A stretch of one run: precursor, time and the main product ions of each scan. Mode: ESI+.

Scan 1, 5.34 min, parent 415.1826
large (above 25% of base peak): 290.0986 | small (below 25%): 180.0997 / 291.1021 / 403.0927 / 190.0816 / 385.0830 / 292.1079 / 159.1134 / 145.0844 / 273.2192 / 144.0819 / 246.0686 / 364.2785 / 381.2998 / 404.0916 / 174.0873 / 299.1364 / 175.1489 / 124.0727 / 230.0779 / 202.0777 / 138.0861 / 301.1005 / 255.2097 / 399.3229 / 238.0118 / 161.1316 / 231.0753 / 272.0895 / 181.0404 / 405.0892 / 173.0969 / 163.0873 / 247.0819 / 187.0236 / 262.1009

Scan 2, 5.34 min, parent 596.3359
large (above 25% of base peak): 344.1709 / 343.1631 / 345.1732 | small (below 25%): 593.3284 / 594.3324 / 469.2509 / 468.2449 / 470.2555 / 346.1755 / 285.1568 / 271.1417

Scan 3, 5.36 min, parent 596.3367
large (above 25% of base peak): 344.1707 / 343.1633 / 345.1728 | small (below 25%): 593.3283 / 469.2511 / 594.3322 / 468.2450 / 346.1745 / 470.2548 / 285.1568

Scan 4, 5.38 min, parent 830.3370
large (above 25% of base peak): 180.1006 / 303.1680 | small (below 25%): 304.1715 / 403.0929 / 181.1040 / 528.1747 / 124.0749 / 530.1880 / 529.1785 / 391.0939 / 404.0967 / 305.1742

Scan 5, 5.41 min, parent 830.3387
large (above 25% of base peak): 180.1011 / 303.1688 | small (below 25%): 304.1716 / 403.0934 / 528.1776 / 181.1037 / 124.0748 / 530.1884 / 529.1819 / 404.0962 / 305.1767 / 391.0957

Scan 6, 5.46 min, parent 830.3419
large (above 25% of base peak): 180.1013 / 303.1698 | small (below 25%): 304.1713 / 403.0948 / 528.1771 / 181.1045 / 530.1928 / 404.0964 / 529.1828 / 124.0759 / 138.0898 / 305.1760

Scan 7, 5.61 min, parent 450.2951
large (above 25% of base peak): 430.3302 / 431.3349 | small (below 25%): 128.0710 / 432.3369 / 156.0773 / 110.0682 / 166.0859 / 293.2048 / 255.2040 / 161.1341 / 140.1081 / 147.1153 / 273.2169 / 402.2784 / 294.1791 / 107.0863 / 131.0865 / 303.1643 / 177.1286 / 201.1642 / 151.1102 / 134.0951 / 320.0788 / 329.2106 / 139.1116 / 140.0728 / 173.0945 / 161.0959 / 124.0750 / 291.1362 / 223.1384 / 175.1081 / 185.1320 / 275.2013 / 159.1144 / 124.0920

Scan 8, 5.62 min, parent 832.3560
large (above 25% of base peak): 180.1013 / 303.1696 | small (below 25%): 181.1049 / 530.1936 / 403.0924 / 304.1712 / 528.1791 / 305.1821 / 531.1957 / 391.0954 / 404.1028 / 532.1985 / 124.0740 / 405.0977 / 529.1799

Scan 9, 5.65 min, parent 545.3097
large (above 25% of base peak): 421.2339 / 422.2369 / 297.1572 / 420.2260 / 545.3096 / 271.1438 | small (below 25%): 274.1419 / 298.1647 / 406.2112 / 189.0548 / 419.2160 / 156.0763 / 272.1478 / 423.2411 / 299.1660 / 528.3412 / 492.3166 / 343.1600 / 180.1020 / 225.1368 / 110.0725 / 427.1899 / 175.0843 / 407.2202 / 529.3449 / 295.1407 / 275.1483 / 255.1453 / 296.1503 / 391.1928 / 303.1641 / 350.1541 / 405.2087 / 445.1626 / 511.3344 / 263.1791

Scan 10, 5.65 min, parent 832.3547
large (above 25% of base peak): 180.1012 / 303.1689 | small (below 25%): 530.1929 / 181.1037 / 304.1731 / 305.1829 / 531.2024 / 124.0760 / 403.0979 / 528.1777 / 532.1957 / 120.0807

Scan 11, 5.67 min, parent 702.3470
large (above 25% of base peak): 702.3480 / 454.1956 / 455.2002 / 437.1702 | small (below 25%): 180.0997 / 578.2723 / 579.2726 / 438.1743 / 505.2451 / 456.2031 / 412.1845 / 506.2480 / 303.1696 / 453.1877 / 183.1470 / 382.1598 / 377.1457 / 419.1538 / 381.1670 / 353.2371 / 171.1123 / 296.1323 / 298.1676 / 452.1897 / 398.1932 / 411.1802 / 343.1318 / 357.1819 / 366.1521 / 149.0974 / 455.6624 / 228.1334 / 244.1268 / 700.6516 / 159.0906 / 327.6780

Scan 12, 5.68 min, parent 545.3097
large (above 25% of base peak): 421.2332 / 297.1570 / 420.2234 / 271.1427 / 298.1648 / 419.2189 / 422.2366 / 545.3096 | small (below 25%): 418.2094 / 406.2075 / 272.1443 / 543.2939 / 407.2089 / 404.1951 / 129.1000 / 528.3442 / 180.1019 / 405.2104 / 343.1581 / 255.1328 / 157.0800 / 171.0745 / 423.2403 / 419.1042 / 299.1947 / 362.2227 / 274.1421 / 295.1418 / 156.0767 / 229.1553 / 271.1862 / 201.1200 / 161.1266 / 402.1202 / 403.1949 / 402.1760

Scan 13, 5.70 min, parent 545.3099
large (above 25% of base peak): 421.2332 / 419.2169 / 297.1576 / 420.2248 / 271.1428 / 298.1635 / 422.2382 / 545.3118 | small (below 25%): 418.2099 / 406.2099 / 404.1930 / 543.2926 / 405.2007 / 418.0984 / 421.2910 / 272.1488 / 407.2160 / 299.1684 / 343.1619 / 423.2443 / 300.1712 / 346.1886 / 111.0404 / 255.1152 / 180.0961 / 239.1138 / 296.1455 / 137.0571 / 301.1587 / 156.0726 / 299.1053 / 454.3253 / 163.1159 / 244.1342 / 268.1289 / 289.1564

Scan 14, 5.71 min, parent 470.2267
large (above 25% of base peak): 345.1433 / 346.1468 | small (below 25%): 180.1010 / 467.2915 / 347.1465 / 166.0496 / 468.2983 / 284.1328 / 166.0860 / 327.1353 / 343.1638 / 317.1500 / 266.1201 / 133.0635 / 222.1654 / 299.1291 / 449.3028 / 211.0755 / 282.1216 / 135.0784 / 152.1125 / 226.0832 / 289.1505 / 169.1053 / 281.1230 / 295.1627 / 283.1423 / 149.1295 / 301.1610 / 287.1407 / 348.1931 / 311.1620 / 413.1442 / 457.0948 / 344.1654 / 434.2992

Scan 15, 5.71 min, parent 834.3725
large (above 25% of base peak): 180.1009 | small (below 25%): 181.1038 / 530.1976 / 303.1674 / 305.1848 / 405.1028 / 528.1755 / 403.0929 / 591.3130 / 531.2047 / 299.1322 / 182.1101 / 748.8378 / 592.3089 / 423.1839 / 344.1671 / 215.1374 / 532.2055 / 404.1037 / 601.2479

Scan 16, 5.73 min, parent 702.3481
large (above 25% of base peak): 454.1964 / 702.3467 / 437.1697 / 455.2000 / 578.2716 | small (below 25%): 180.1039 / 579.2751 / 505.2414 / 438.1701 / 456.2040 / 412.1846 / 577.2592 / 136.0743 / 367.1616 / 303.1682 / 457.2147 / 506.2480 / 439.1813 / 580.2650 / 455.2984 / 381.1713 / 507.2600 / 393.1989 / 436.1870 / 380.1553 / 379.1223 / 330.0886 / 643.9970 / 201.1302 / 181.0982 / 394.1762 / 411.1752 / 452.2146 / 338.1483 / 581.2839 / 382.1724

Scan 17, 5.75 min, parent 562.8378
large (above 25% of base peak): 136.0749 / 283.1439 / 311.1388 / 129.1014 / 120.0801 / 317.2169 / 284.1459 | small (below 25%): 242.1835 / 272.1571 / 233.1638 / 171.1110 / 185.1645 / 268.1663 / 424.2233 / 137.0774 / 254.1501 / 312.1424 / 213.1571 / 485.3058 / 414.2707 / 187.1453 / 130.1047 / 318.2188 / 189.1227 / 143.1161 / 228.1320 / 173.0914 / 261.1605 / 367.2318 / 415.2703 / 200.1345 / 300.1893 / 197.1272 / 240.1743 / 479.3412 / 425.2204

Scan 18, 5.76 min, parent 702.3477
large (above 25% of base peak): 702.3473 / 454.1948 / 455.2047 / 437.1698 / 507.2557 / 580.2863 / 579.2715 / 578.2713 | small (below 25%): 438.1745 / 180.1017 / 508.2655 / 129.1045 / 505.2379 / 509.2788 / 412.1820 / 456.2022 / 120.0860 / 184.0627 / 301.1566 / 277.1227 / 135.0796 / 288.1012 / 439.1809 / 258.1030 / 457.2057 / 189.0892 / 371.1822 / 287.0966 / 700.3391 / 145.0980 / 436.1964 / 581.2906 / 641.2524 / 442.1754 / 303.1721 / 537.2736

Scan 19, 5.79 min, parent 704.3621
large (above 25% of base peak): 704.3597 / 454.1952 / 702.3447 / 437.1686 / 455.1972 / 580.2817 / 578.2727 | small (below 25%): 507.2534 / 579.2811 / 438.1705 / 537.2576 / 456.2053 / 505.2425 / 179.1127 / 429.2543 / 299.0878 / 563.2708 / 436.1883 / 411.1722 / 508.2536 / 297.1135 / 472.1570 / 303.1693 / 430.2535 / 581.2947 / 226.1171 / 509.2670 / 180.1056 / 437.2274 / 419.1484 / 624.1944 / 380.1640 / 136.0702 / 644.0151 / 404.2311 / 381.1616

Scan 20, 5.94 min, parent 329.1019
large (above 25% of base peak): 299.0548 / 268.0715 / 313.0711 / 271.0596 / 296.0647 / 329.1034 / 300.0603 / 285.0735 / 314.0758 | small (below 25%): 283.0572 / 267.0663 / 269.0707 / 239.0720 / 277.2106 / 295.0618 / 150.0284 / 251.1034 / 297.0747 / 316.0635 / 163.1108 / 244.2079 / 196.9556 / 286.0787 / 318.0349 / 134.0788 / 199.0674 / 121.0288 / 189.1375 / 301.0637 / 180.1057 / 243.0972 / 95.0864 / 207.0804 / 314.1370 / 201.0044 / 291.0642

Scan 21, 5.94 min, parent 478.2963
large (above 25% of base peak): 380.3290 / 478.2969 / 398.3417 | small (below 25%): 345.2138 / 381.3311 / 285.1993 / 180.0982 / 166.0876 / 184.0710 / 400.3517 / 206.0672 / 399.3450 / 172.0757 / 303.1270 / 355.1731 / 310.1790 / 247.1366 / 319.2377 / 355.1299 / 185.0781 / 337.1742 / 260.1753 / 251.1734 / 147.0540 / 295.1349 / 353.1436 / 476.1858 / 275.1291 / 346.2163 / 167.0934 / 284.1999 / 359.2346 / 198.0886 / 343.1682 / 437.1799 / 405.2912

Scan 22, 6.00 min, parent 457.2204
large (above 25% of base peak): 185.0953 / 379.1895 / 145.0990 / 135.1153 / 163.1083 / 147.1161 / 337.1805 / 397.1965 / 301.1524 / 159.0801 / 133.0998 / 177.1256 / 291.1369 / 245.1144 / 253.0864 / 145.0671 / 197.1281 / 227.1061 / 227.1411 / 151.0723 / 351.1915 / 121.1011 / 147.0813 / 309.1861 / 201.0888 / 319.1663 / 173.0923 / 171.1144 / 203.1046 / 213.0909 / 180.0990 / 291.1732 / 211.1105 / 293.1497 / 133.0625 / 218.0896

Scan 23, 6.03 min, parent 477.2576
large (above 25% of base peak): 345.2108 / 184.0717 / 380.3300 / 346.2292 | small (below 25%): 145.0996 / 355.2563 / 345.1766 / 310.1770 / 433.2821 / 161.1290 / 299.2137 / 399.3439 / 292.1665 / 285.1945 / 327.2080 / 172.0813 / 118.0860 / 203.1065 / 463.2086 / 207.0736 / 299.1778 / 412.2152 / 337.2480 / 104.1050 / 381.3268 / 171.1196 / 169.0587 / 172.1143 / 304.1245 / 158.0565 / 445.1873 / 353.2107 / 124.9986 / 320.2591 / 398.3380 / 328.1924

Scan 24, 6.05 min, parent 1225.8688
large (above 25% of base peak): 373.2737 / 355.2631 / 374.2766 | small (below 25%): 356.2658 / 391.2834 / 817.5804 / 392.2872 / 799.5707 / 818.5845 / 337.2512 / 375.2792 / 357.2689

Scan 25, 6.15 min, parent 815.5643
large (above 25% of base peak): 355.2619 / 389.2673 / 371.2582 / 373.2722 / 353.2463 / 407.2778 | small (below 25%): 372.2593 / 356.2657 / 390.2702 / 374.2760 / 354.2485 / 335.2379 / 408.2802 / 391.2791 / 337.2525 / 229.1591 / 336.2394 / 193.1241 / 213.1646 / 311.2042 / 357.2699 / 277.2150 / 261.1854 / 409.2886 / 159.1135 / 245.1512 / 225.1590 / 241.1955 / 325.2525 / 211.1448 / 241.1569 / 283.2046 / 271.1657 / 338.2491 / 317.2271 / 387.2489

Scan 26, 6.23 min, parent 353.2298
large (above 25% of base peak): 353.2267 | small (below 25%): 145.1029 / 287.1144 / 164.0694 / 136.0750 / 159.1162 / 157.1037 / 197.1409 / 95.0865 / 173.1314 / 183.1134 / 166.0905 / 285.1233 / 343.1653 / 179.0707 / 162.0879 / 245.1515 / 125.0830 / 235.1472 / 329.1552 / 196.1241 / 224.1520 / 283.1230 / 225.1620 / 195.1357 / 231.1034 / 131.0891 / 149.1024 / 230.0741 / 239.0963 / 251.0999 / 305.1251 / 128.1075 / 207.1093 / 271.2235 / 195.1107

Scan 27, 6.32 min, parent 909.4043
large (above 25% of base peak): 455.2061 / 456.2083 / 413.1946 | small (below 25%): 247.0956 / 437.1937 / 395.1845 / 353.1718 / 414.1971 / 169.0851 / 245.1157 / 457.2115 / 151.0748 / 281.1172 / 197.1158 / 365.1725 / 248.0972 / 377.1725 / 419.1835 / 367.1869 / 438.1987 / 315.1573 / 177.0910 / 335.1614 / 396.1864 / 185.0951 / 349.1781 / 197.0973 / 411.2136 / 409.1983 / 179.1051

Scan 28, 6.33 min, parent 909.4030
large (above 25% of base peak): 455.2043 | small (below 25%): 456.2085 / 413.1938 / 247.0956 / 395.1856 / 437.1953 / 414.1957 / 353.1725 / 281.1163 / 245.1157 / 457.2092 / 177.0905 / 315.1580 / 151.0754 / 197.1116 / 419.1855 / 169.0861 / 409.1978 / 235.1086 / 438.1987 / 305.1374 / 179.1061 / 349.1819 / 253.1204 / 245.1505 / 377.1737 / 147.0766 / 335.1628 / 361.1629 / 151.1096 / 365.1748 / 185.0934 / 337.1760 / 231.1009 / 367.1885

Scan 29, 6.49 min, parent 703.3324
large (above 25% of base peak): 578.2488 / 343.1641 / 591.3163 / 455.1784 / 703.3350 / 453.1646 / 579.2505 / 454.1705 | small (below 25%): 344.1699 / 593.3311 / 456.1860 / 467.2379 / 290.1024 / 381.1430 / 592.3171 / 466.2329 / 411.1565 / 468.2433 / 580.2564 / 292.1151 / 457.1799 / 361.2850 / 345.0573 / 415.1852 / 469.2599 / 355.1616 / 355.2590 / 379.2957 / 291.1069 / 438.1703 / 435.1570 / 382.1503 / 437.1690 / 581.2717 / 323.1402 / 685.3149

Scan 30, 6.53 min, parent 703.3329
large (above 25% of base peak): 578.2495 / 343.1635 / 593.3300 / 455.1793 / 344.1717 / 703.3322 / 454.1721 / 579.2495 / 453.1634 / 591.3146 | small (below 25%): 468.2490 / 292.1166 / 290.0990 / 469.2554 / 456.1849 / 466.2323 / 580.2565 / 592.3251 / 381.1460 / 411.1534 / 437.1686 / 415.1823 / 361.2827 / 467.2373 / 345.1730 / 382.1494 / 457.1845 / 435.1456 / 417.1996 / 470.2615 / 560.2374 / 412.1514 / 393.1401 / 410.1796 / 594.3306 / 303.1696

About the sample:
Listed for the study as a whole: Homo sapiens, Rattus norvegicus
Acquired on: maXis
Preparation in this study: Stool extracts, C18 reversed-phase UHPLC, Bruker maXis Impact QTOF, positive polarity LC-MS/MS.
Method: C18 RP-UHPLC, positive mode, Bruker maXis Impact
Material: stool
Dataset: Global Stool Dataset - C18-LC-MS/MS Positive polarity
